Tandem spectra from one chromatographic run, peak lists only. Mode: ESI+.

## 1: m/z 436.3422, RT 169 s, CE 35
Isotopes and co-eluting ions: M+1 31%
391.0052 36
392.0778 100
418.7769 4

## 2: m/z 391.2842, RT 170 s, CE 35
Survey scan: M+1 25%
149.0152 100
150.1104 6
166.9690 24
259.9721 4
278.8925 36
279.9540 3
349.8885 4

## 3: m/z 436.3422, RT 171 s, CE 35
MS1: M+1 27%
390.4097 18
391.0941 100

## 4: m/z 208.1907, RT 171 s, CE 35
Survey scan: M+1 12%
134.1466 3
138.0981 9
152.1954 8
162.0123 4
163.1870 5
165.8176 8
167.0556 100
168.1279 5
180.0922 15
185.0074 28
185.8683 7
190.2323 6
191.2182 5
192.9610 4
199.1841 5

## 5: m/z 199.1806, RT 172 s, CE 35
74.0403 51
100.0455 24
152.9948 4
158.0147 100
181.1558 13

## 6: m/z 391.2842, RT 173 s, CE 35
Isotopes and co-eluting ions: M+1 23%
149.0712 100
150.1297 4
167.0181 25
259.8700 6
278.9487 38

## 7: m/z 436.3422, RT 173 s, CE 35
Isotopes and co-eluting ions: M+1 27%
390.9583 100

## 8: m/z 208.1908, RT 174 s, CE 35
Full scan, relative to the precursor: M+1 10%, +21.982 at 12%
138.1061 13
150.1920 4
151.1919 4
152.1370 10
162.0352 12
163.1918 3
166.0833 9
167.0528 100
180.1030 7
185.0302 23
187.0599 5
190.0158 13
190.9053 5
192.9996 6

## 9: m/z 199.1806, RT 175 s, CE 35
100.0656 19
153.1498 5
157.9662 100
181.0256 18
184.0877 3

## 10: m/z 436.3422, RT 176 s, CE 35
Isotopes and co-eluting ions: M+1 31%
390.9748 100

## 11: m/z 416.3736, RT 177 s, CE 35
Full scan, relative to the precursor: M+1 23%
244.8712 4
296.3656 6
310.2735 3
327.9435 4
335.2117 4
353.3357 4
356.9042 5
365.7045 3
371.1988 100
373.3819 6
375.0316 16
377.9698 5
387.1963 7
398.1051 14
399.0486 8
401.0568 10

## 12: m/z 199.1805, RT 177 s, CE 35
74.1010 52
100.0573 24
117.1287 5
153.0951 5
157.9686 100
163.1908 4
181.0717 15

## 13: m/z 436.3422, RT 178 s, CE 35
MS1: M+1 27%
390.3450 20
391.0706 100
392.0181 11

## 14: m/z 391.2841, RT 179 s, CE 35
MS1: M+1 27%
148.9971 100
167.0213 21
259.8207 6
278.9188 36

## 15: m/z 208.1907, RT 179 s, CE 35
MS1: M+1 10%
138.1012 9
151.0491 5
152.1151 12
162.0844 3
164.1534 3
167.0114 100
180.1601 9
185.0084 19
189.9879 12
191.0051 7
191.9950 5

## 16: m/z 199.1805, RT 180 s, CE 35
74.0523 55
153.1462 7
157.1797 4
158.0012 100
163.0774 5
181.0983 16

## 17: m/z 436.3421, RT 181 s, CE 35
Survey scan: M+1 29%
390.1777 8
391.0489 100

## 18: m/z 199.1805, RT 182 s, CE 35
74.1094 51
100.0870 22
111.0156 3
152.9237 5
157.9320 100
163.1785 4
180.9881 15

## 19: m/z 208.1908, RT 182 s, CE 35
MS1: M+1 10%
133.9388 5
138.1359 14
146.1929 4
151.0733 6
152.1717 10
162.0826 7
163.1335 4
165.9343 5
167.0266 100
180.2030 13
185.0307 30
189.9997 25
191.1176 4
193.0708 4

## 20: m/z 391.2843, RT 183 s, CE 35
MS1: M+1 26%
149.1334 100
150.0310 4
167.0141 19
259.1729 3
278.9301 41
280.0234 3

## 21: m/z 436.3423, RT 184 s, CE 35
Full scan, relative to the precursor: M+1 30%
390.4007 20
391.0841 100

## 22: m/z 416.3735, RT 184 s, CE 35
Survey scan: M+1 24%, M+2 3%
259.0752 10
297.9174 4
370.0608 10
371.1867 100
373.8079 4
375.3006 14
380.0770 5
388.8890 7
402.0014 5

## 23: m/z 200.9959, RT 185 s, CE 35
155.0592 26
159.2073 10
159.9370 100
177.8650 3
182.9448 22

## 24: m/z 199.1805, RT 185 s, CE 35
74.0269 63
100.0487 26
117.0545 7
153.1175 7
157.9578 100
163.0039 4
181.0288 22

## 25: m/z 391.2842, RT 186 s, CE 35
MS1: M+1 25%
149.0372 100
150.1381 3
166.9399 22
260.1494 10
260.8107 9
278.9008 39
373.1560 3

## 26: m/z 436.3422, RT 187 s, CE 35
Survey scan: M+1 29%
390.9897 100

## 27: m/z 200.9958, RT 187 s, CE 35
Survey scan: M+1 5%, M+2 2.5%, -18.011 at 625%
154.9972 22
159.1324 9
159.9570 100
177.9796 3
182.9920 19
185.9100 3

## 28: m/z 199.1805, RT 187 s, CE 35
74.0195 61
100.0616 22
117.1004 5
153.1172 4
158.0850 100
181.1412 18

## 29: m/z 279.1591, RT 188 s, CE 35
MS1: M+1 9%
149.0248 28
167.1287 16
192.9694 10
201.0981 21
204.1543 5
204.8860 100
207.1997 3
220.9870 8
233.1791 7
234.9319 7
238.0224 27
260.8853 19
263.1946 6
264.1313 4

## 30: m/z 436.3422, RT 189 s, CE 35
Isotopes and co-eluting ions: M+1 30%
391.1447 100

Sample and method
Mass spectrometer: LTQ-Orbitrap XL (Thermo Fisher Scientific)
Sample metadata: a blank or control run
Project: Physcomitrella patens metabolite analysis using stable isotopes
